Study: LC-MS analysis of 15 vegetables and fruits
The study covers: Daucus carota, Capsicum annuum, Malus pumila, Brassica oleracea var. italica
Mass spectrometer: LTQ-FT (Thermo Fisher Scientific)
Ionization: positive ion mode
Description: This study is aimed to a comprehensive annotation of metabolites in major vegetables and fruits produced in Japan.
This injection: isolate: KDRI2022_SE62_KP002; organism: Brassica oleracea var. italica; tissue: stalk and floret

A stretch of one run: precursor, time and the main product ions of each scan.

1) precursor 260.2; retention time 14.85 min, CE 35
83.9 31
85.9 48
129.0 125
129.9 127
131.1 11
146.9 999
225.1 38
242.0 97
243.1 383

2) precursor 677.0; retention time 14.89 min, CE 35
244.1 252
258.0 112
328.2 135
333.2 111
371.7 171
387.5 127
417.5 229
457.0 82
473.2 645
480.0 199
484.9 999
501.1 173
518.3 244
529.1 120
530.7 388
540.9 131
544.1 138
545.2 76
586.7 193
604.1 93
612.5 177
613.5 260
616.9 562
623.5 137
632.2 226
633.1 82
658.3 986
659.2 459

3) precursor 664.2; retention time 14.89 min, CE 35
210.3 69
229.2 80
254.8 98
264.4 109
265.0 422
268.9 96
306.8 389
322.8 124
364.4 139
365.0 901
403.2 118
421.0 70
438.8 421
454.7 193
460.6 223
472.1 161
480.8 71
496.4 299
502.1 83
514.9 111
524.1 863
541.9 922
565.6 119
610.3 75
628.3 999
628.9 217
644.2 74
645.8 123

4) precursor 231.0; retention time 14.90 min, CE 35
84.0 86
86.0 65
101.8 68
115.8 161
124.2 67
128.8 68
141.9 338
143.1 438
144.0 108
150.4 101
158.0 131
159.1 548
165.7 111
168.9 138
170.0 80
171.0 231
172.7 116
183.4 69
184.8 999
185.8 87
186.8 178
202.2 160
203.1 88
204.3 68
211.9 315
213.1 774
214.0 968
222.2 158

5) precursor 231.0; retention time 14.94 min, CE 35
85.9 105
101.8 126
115.0 112
119.9 50
129.1 67
130.0 157
132.9 60
140.1 112
142.0 103
142.9 441
145.3 62
156.2 96
159.0 913
163.2 42
168.2 65
169.0 253
170.9 66
184.1 135
185.0 745
187.1 132
189.0 71
202.9 424
212.2 136
213.1 999
214.1 828
215.0 57
216.5 67
222.0 230

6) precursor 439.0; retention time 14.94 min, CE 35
305.0 26
314.9 18
333.0 71
335.0 15
376.9 54
393.9 39
395.0 34
403.0 101
420.9 999

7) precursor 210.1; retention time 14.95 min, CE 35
174.9 57
192.8 999

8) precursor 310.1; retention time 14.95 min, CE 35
118.0 999
130.0 28
147.2 19
147.9 26
163.9 38
180.1 35
181.0 217
211.8 21
212.9 33
213.9 35
226.0 25
227.0 18
235.1 31
242.0 20
243.2 23
248.1 23
250.1 39
252.1 24
264.2 64
265.1 31
266.0 22
268.9 17
273.7 56
277.9 17
291.2 56
292.1 273
293.2 65
301.2 152

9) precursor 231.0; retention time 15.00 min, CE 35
83.0 92
85.8 119
87.9 105
101.9 87
128.0 64
128.9 71
133.7 53
139.9 117
141.9 490
143.1 365
143.9 77
155.0 86
157.0 95
158.9 619
167.3 98
175.1 82
182.9 78
184.2 105
185.0 402
195.1 289
202.0 139
203.1 112
211.0 63
211.9 169
212.9 999
214.2 849
221.6 75
222.3 100

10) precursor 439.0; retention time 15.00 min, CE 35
305.0 29
315.0 15
333.0 80
334.9 10
359.0 11
377.0 44
394.0 67
395.0 38
403.0 94
420.9 999

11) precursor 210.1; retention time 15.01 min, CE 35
174.9 57
192.8 999

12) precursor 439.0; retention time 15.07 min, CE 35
305.1 33
315.0 19
333.0 73
335.1 11
376.8 43
394.0 56
395.0 41
403.0 100
420.9 999

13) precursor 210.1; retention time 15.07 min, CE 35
174.8 56
192.8 999

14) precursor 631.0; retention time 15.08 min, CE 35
376.9 14
383.3 10
421.0 82
437.9 18
438.9 999
450.3 14
469.0 12
613.2 27
614.1 14

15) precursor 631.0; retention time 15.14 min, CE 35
305.0 13
421.0 73
438.0 27
438.9 999
533.1 14
613.3 19

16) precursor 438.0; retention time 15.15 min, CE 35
347.8 11
393.9 999
402.0 10
418.9 126
420.0 111

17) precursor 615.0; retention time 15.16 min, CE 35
405.0 111
423.0 999
485.3 11
486.2 12

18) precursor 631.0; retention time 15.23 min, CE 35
420.9 50
438.9 999
612.1 15
613.2 13
614.4 12

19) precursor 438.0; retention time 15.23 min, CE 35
348.0 11
393.9 999
418.9 113
419.9 91

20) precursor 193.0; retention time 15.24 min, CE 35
146.8 93
148.0 15
157.0 13
165.0 20
174.9 999
176.0 22

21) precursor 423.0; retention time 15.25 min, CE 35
231.0 24
236.9 13
255.0 11
260.9 15
294.2 26
298.9 30
316.9 96
327.0 28
334.9 16
342.9 53
358.7 11
361.1 95
362.9 10
371.3 14
377.2 25
379.0 14
386.3 26
387.2 44
391.0 20
392.8 10
404.9 999
406.1 29

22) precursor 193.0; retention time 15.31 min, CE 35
146.8 95
148.0 15
156.9 12
165.0 22
174.8 999
176.0 24

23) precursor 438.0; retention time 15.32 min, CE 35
348.0 14
393.9 999
401.0 11
418.9 133
419.9 85

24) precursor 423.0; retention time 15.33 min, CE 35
230.9 25
237.0 22
280.7 10
299.0 24
305.2 13
306.0 22
317.0 67
318.9 13
327.1 48
342.8 23
361.1 79
363.1 12
377.1 29
378.8 17
387.0 68
404.9 999
405.9 30

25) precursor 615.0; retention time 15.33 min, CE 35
404.9 113
423.0 999
485.2 16

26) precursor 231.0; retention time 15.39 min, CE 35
70.9 55
81.9 79
93.9 89
98.0 64
113.0 68
114.9 175
142.1 144
145.1 230
147.1 215
158.9 634
159.7 40
166.9 59
168.9 74
182.2 103
185.0 486
194.2 276
202.0 138
203.3 422
208.1 38
212.1 377
213.0 999
214.0 407
224.6 272

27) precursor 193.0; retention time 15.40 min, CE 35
146.9 80
156.9 11
174.9 999
175.9 11

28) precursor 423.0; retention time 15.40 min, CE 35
185.0 12
231.0 61
291.2 12
298.7 14
316.9 89
318.9 15
343.0 31
361.0 64
377.1 12
387.2 32
404.9 999

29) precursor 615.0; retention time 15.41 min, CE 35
405.0 114
423.0 999

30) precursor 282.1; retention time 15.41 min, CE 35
89.8 999
129.9 11
131.1 13
135.0 15
136.7 12
150.0 29
169.9 26
189.4 12
200.0 20
204.1 21
210.2 13
216.0 23
217.0 24
218.0 595
221.4 25
222.1 17
236.1 109
243.8 17
246.2 38
249.3 14
250.0 25
253.8 30
254.7 11
263.0 15
264.0 228
265.0 85
266.1 279
267.1 47

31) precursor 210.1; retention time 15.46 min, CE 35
174.9 55
192.8 999

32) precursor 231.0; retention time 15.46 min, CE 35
78.9 73
85.9 212
113.8 87
115.9 166
129.0 68
129.8 46
143.0 56
149.9 136
156.0 182
159.0 461
162.1 183
171.9 190
185.1 752
202.1 100
203.1 641
211.9 332
213.1 927
214.1 999
230.9 86

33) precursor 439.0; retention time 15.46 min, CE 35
270.9 11
305.0 31
315.0 20
332.9 82
334.9 14
359.0 11
376.9 48
393.9 34
395.1 49
403.0 103
420.9 999

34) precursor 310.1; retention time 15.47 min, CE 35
117.9 999
129.8 11
179.1 12
180.0 24
181.0 24
212.0 11
213.2 17
213.9 22
242.0 24
264.1 15
273.4 13
291.2 30
292.1 47

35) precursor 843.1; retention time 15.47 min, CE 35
650.5 504
710.2 999
744.3 390

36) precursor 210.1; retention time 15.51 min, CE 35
174.9 61
192.8 999

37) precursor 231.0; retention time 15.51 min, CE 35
70.0 99
139.8 92
142.0 204
143.0 149
145.0 106
146.1 86
148.0 206
156.1 132
158.2 106
158.9 244
167.2 83
175.2 65
185.0 296
188.0 240
194.1 166
195.0 177
201.1 75
203.1 419
211.8 46
213.1 448
214.1 999

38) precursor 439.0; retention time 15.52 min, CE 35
305.1 33
315.0 22
333.0 77
335.0 12
376.9 50
394.0 66
395.0 58
403.0 93
420.9 999

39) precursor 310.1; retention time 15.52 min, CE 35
117.9 999
130.0 16
179.9 19
181.0 33
211.8 13
214.0 25
226.2 12
242.0 21
260.1 11
264.1 11
291.3 35
292.2 52
301.1 10

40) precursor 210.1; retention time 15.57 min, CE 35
175.0 60
192.8 999

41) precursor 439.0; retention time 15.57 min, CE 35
271.0 10
305.0 34
315.1 24
333.0 73
335.0 16
359.0 10
376.9 50
394.0 77
395.1 52
403.0 102
420.9 999

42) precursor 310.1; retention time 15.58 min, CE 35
117.9 999
129.9 13
180.0 19
181.0 16
211.9 17
212.9 14
213.8 31
226.0 15
242.1 23
291.1 32
292.0 68
300.8 13

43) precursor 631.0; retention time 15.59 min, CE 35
421.0 80
438.9 999
614.2 12

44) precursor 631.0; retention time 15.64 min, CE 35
376.7 19
421.0 101
439.0 999
458.2 29
533.0 37
535.3 16
613.1 31

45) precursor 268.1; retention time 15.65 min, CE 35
135.9 999

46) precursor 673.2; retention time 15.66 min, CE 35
308.2 304
310.1 165
312.3 57
397.2 138
409.1 174
428.6 207
436.9 57
461.0 352
463.0 169
481.0 999
482.0 134
483.2 72
493.0 360
498.4 174
544.4 84
597.2 176
612.9 179
631.4 43
652.0 123

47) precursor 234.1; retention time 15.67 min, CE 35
86.0 73
86.9 60
110.0 51
121.6 46
138.0 33
147.8 37
152.0 59
153.0 35
154.0 37
155.9 48
163.1 32
164.1 34
170.0 197
171.0 292
173.9 84
176.2 35
186.1 46
188.1 185
190.0 38
192.1 67
198.0 58
198.9 33
202.1 34
206.1 144
214.4 29
216.0 999
217.1 242
225.6 36

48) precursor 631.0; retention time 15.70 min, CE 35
412.3 13
420.9 150
437.7 17
438.9 999
533.0 59
537.8 13
612.7 37

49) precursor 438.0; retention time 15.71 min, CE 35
347.9 11
394.0 999
418.9 41
419.9 57

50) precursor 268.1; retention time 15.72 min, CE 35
135.9 999
250.1 10

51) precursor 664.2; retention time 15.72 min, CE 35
211.1 249
229.5 94
277.0 154
286.4 165
306.9 769
315.1 98
364.8 798
402.9 136
406.5 146
437.1 109
438.6 373
446.1 179
454.5 100
460.6 298
472.1 429
495.0 86
496.5 355
513.0 136
524.2 180
535.3 266
541.9 447
565.8 254
592.9 128
611.1 116
628.3 999
629.2 170
645.6 89
647.0 132
